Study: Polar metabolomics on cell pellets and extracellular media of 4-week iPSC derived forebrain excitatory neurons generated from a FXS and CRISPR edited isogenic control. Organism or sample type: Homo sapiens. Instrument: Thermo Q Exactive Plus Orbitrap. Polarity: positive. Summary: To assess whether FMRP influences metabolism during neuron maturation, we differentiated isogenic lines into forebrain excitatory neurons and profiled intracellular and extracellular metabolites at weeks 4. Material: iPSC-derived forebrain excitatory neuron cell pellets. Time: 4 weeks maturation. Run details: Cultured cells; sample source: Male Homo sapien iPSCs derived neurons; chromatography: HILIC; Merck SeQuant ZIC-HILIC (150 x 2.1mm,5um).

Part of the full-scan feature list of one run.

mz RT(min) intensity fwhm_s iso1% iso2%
227.114 6.25 7.1e4 33 - -
178.024 6.25 6.9e4 6 - -
122.097 6.25 6.7e4 20 - -
321.145 6.25 6.7e4 7 - -
154.086 6.25 6.3e4 40 - -
198.128 6.25 5.8e4 40 - -
261.144 6.28 2.6e5 16 - -
198.124 6.28 2.4e5 26 - -
122.081 6.28 2.3e5 43 - -
277.199 6.28 1.7e5 52 - -
203.077 6.28 1.4e5 11 - -
418.177 6.28 1.3e5 10 - -
244.079 6.28 1.3e5 16 - -
373.138 6.28 1.2e5 13 - -
288.203 6.28 1.1e5 16 - -
89.108 6.28 1.0e5 46 - -
178.108 6.28 8.3e4 26 - -
174.998 6.28 6.5e4 14 - -
261.121 6.28 6.1e4 35 - -
237.052 6.28 4.8e4 9 - -
209.069 6.28 4.6e4 9 - -
152.107 6.28 4.3e4 25 - -
129.102 6.30 6.3e5 20 - -
217.118 6.30 4.8e5 17 - -
301.111 6.30 2.9e5 11 - -
84.081 6.30 2.5e5 70 - -
374.213 6.30 2.3e5 11 - -
314.139 6.30 2.0e5 10 - -
189.123 6.30 2.0e5 14 - -
356.218 6.30 1.8e5 11 - -
284.331 6.30 1.0e5 10 - -
280.169 6.30 8.4e4 14 - -
400.244 6.30 8.3e4 38 - -
175.119 6.30 8.2e4 35 - -
135.067 6.30 7.2e4 30 - -
234.185 6.30 6.7e4 17 - -
365.207 6.30 6.4e4 30 - -
163.112 6.30 6.2e4 27 - -
215.094 6.30 5.4e4 6 - -
326.280 6.30 5.3e4 27 - -
215.158 6.30 4.8e4 20 - -
226.180 6.30 4.8e4 29 - -
96.081 6.32 6.8e5 46 9 -
130.086 6.32 6.5e5 13 - -
298.161 6.32 3.4e5 10 23 -
320.143 6.32 2.8e5 11 - -
144.066 6.32 1.5e5 49 - -
396.195 6.32 1.4e5 10 - -
336.120 6.32 1.3e5 11 - -
196.064 6.32 1.2e5 13 - -
155.154 6.32 1.2e5 32 - -
131.082 6.32 1.1e5 10 - -
212.106 6.32 9.3e4 22 - -
140.068 6.32 8.5e4 10 - -
146.092 6.32 8.2e4 25 - -
251.054 6.32 8.0e4 39 - -
95.086 6.32 6.7e4 35 - -
230.122 6.32 6.4e4 13 - -
212.212 6.32 6.0e4 35 - -
183.113 6.32 5.2e4 16 - -
207.124 6.32 5.1e4 22 - -
339.195 6.35 5.9e5 11 - -
188.054 6.35 4.1e5 11 - -
224.112 6.35 3.3e5 17 - -
146.980 6.35 3.0e5 152 - -
149.071 6.35 1.7e5 49 - -
257.124 6.35 1.7e5 11 - -
262.091 6.35 1.6e5 13 - -
162.076 6.35 1.4e5 13 - -
105.045 6.35 1.4e5 10 - -
229.155 6.35 1.1e5 43 - -
168.069 6.35 9.6e4 7 - -
232.118 6.35 9.3e4 26 - -
170.129 6.35 8.3e4 17 - -
134.081 6.35 8.2e4 16 - -
103.087 6.35 7.4e4 38 - -
76.095 6.37 6.7e5 11 - -
166.072 6.37 3.8e5 16 - -
73.078 6.37 2.5e5 10 - -
319.114 6.37 1.8e5 13 - -
238.086 6.37 1.6e5 13 - -
131.086 6.37 1.5e5 95 - -
138.103 6.37 1.3e5 11 - -
155.082 6.37 1.2e5 46 - -
132.066 6.37 8.6e4 35 - -
364.171 6.37 8.3e4 11 - -
514.249 6.37 6.7e4 13 - -
72.083 6.40 4.2e5 11 - -
173.092 6.40 1.2e5 14 - -
149.060 6.40 1.1e5 33 - -
159.149 6.40 1.1e5 42 - -
144.138 6.40 1.0e5 45 - -
76.076 6.40 9.6e4 42 - -
296.146 6.42 1.5e5 6 - -
322.055 6.42 1.2e5 9 - -
306.081 6.44 3.7e5 14 - -
184.181 6.44 2.3e5 40 - -
297.080 6.49 6.6e5 20 - -
118.071 6.49 3.6e5 20 - -
141.139 6.49 2.8e5 56 - -
